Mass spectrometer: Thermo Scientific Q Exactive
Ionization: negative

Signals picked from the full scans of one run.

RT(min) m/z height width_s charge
17.84 684.951 4.8e5 5 -
17.84 549.966 2.9e5 3 -
17.84 927.967 2.7e5 4 -
17.84 386.730 2.5e5 2 -
17.85 770.948 1.5e6 4 -
17.85 386.783 9.0e5 2 -
17.85 502.976 8.3e5 4 -
17.85 141.235 6.2e5 4 -
17.85 222.890 5.9e5 3 -
17.85 304.815 4.9e5 3 -
17.85 714.473 4.5e5 2 -
17.85 651.966 3.8e5 3 -
17.85 666.961 3.3e5 2 -
17.85 402.740 3.3e5 3 -
17.85 794.966 3.1e5 5 -
17.85 692.938 3.0e5 2 -
17.85 652.963 2.8e5 5 -
17.85 611.960 2.7e5 2 -
17.85 876.968 2.7e5 5 -
17.85 388.985 2.7e5 3 -
17.85 223.130 8.1e5 2 -
17.85 540.970 7.6e5 5 -
17.85 82.003 6.5e5 8 -
17.85 305.200 6.5e5 2 -
17.85 868.924 6.4e5 3 -
17.85 639.956 6.1e5 3 2
17.85 778.935 4.7e5 4 -
17.85 674.949 4.6e5 5 -
17.85 786.922 4.6e5 5 -
17.85 647.942 4.4e5 3 -
17.85 406.002 4.1e5 4 -
17.85 950.928 4.0e5 3 -
17.85 592.969 3.6e5 2 -
17.85 602.949 3.6e5 3 -
17.85 815.942 3.5e5 2 -
17.85 542.967 3.4e5 2 -
17.85 733.939 3.3e5 3 -
17.85 594.961 3.2e5 3 -
17.85 387.278 3.1e5 2 -
17.86 458.967 1.6e6 5 1
17.86 598.955 1.0e6 4 -
17.86 420.972 8.7e5 5 -
17.86 516.951 6.4e5 5 -
17.86 122.022 6.1e5 13 -
17.86 725.953 5.8e5 3 -
17.86 712.964 5.3e5 6 -
17.86 751.980 3.1e5 2 -
17.86 97.027 3.0e5 2 -
17.86 854.952 2.9e5 2 -
17.86 569.962 2.7e5 5 1
17.86 610.936 2.5e5 2 -
17.86 651.938 2.5e5 3 -
17.86 619.948 2.4e5 3 -
17.86 830.990 2.3e5 4 -
17.86 856.944 2.3e5 2 -
17.86 808.457 2.3e5 3 -
17.86 124.002 2.0e5 3 -
17.86 78.959 1.3e6 3 -
17.86 462.938 9.8e5 7 -
17.86 584.959 8.6e5 4 -
17.86 681.960 4.8e5 2 -
17.87 606.942 1.5e6 5 1
17.87 254.968 1.3e6 5 -
17.87 338.969 6.9e5 5 -
17.87 630.960 4.7e5 5 -
17.87 553.960 2.7e5 3 -
17.87 774.941 2.4e5 3 -
17.87 526.937 2.0e5 4 -
17.87 362.988 7.6e5 4 -
17.87 704.919 6.0e5 4 -
17.87 434.948 6.0e5 7 -
17.87 474.940 4.2e5 1 -
17.87 142.975 3.1e5 5 -
17.87 756.952 3.0e5 4 -
17.87 591.468 2.9e5 5 -
17.87 729.945 2.9e5 5 -
17.87 392.938 2.5e5 4 -
17.87 772.926 2.4e5 1 -
17.87 155.033 2.4e5 6 -
17.87 599.957 2.4e5 2 -
17.87 142.085 2.3e5 8 -
17.87 520.945 2.2e5 3 -
17.87 306.982 2.0e5 4 -
17.88 294.961 1.2e6 6 -
17.88 442.935 7.6e5 6 -
17.88 544.941 6.1e5 7 -
17.88 548.957 5.7e5 4 -
17.88 358.953 5.4e5 8 -
17.88 622.916 4.8e5 4 -
17.88 509.968 4.3e5 4 -
17.88 265.075 3.3e5 3 -
17.88 304.823 3.2e5 3 -
17.88 502.957 3.1e5 4 -
17.88 365.964 3.0e5 2 -
17.88 642.918 2.7e5 3 -
17.88 560.915 2.6e5 6 -
17.88 690.923 2.5e5 2 -
17.88 648.928 2.4e5 3 -
17.88 520.973 2.3e5 4 -
17.88 794.909 2.3e5 3 -
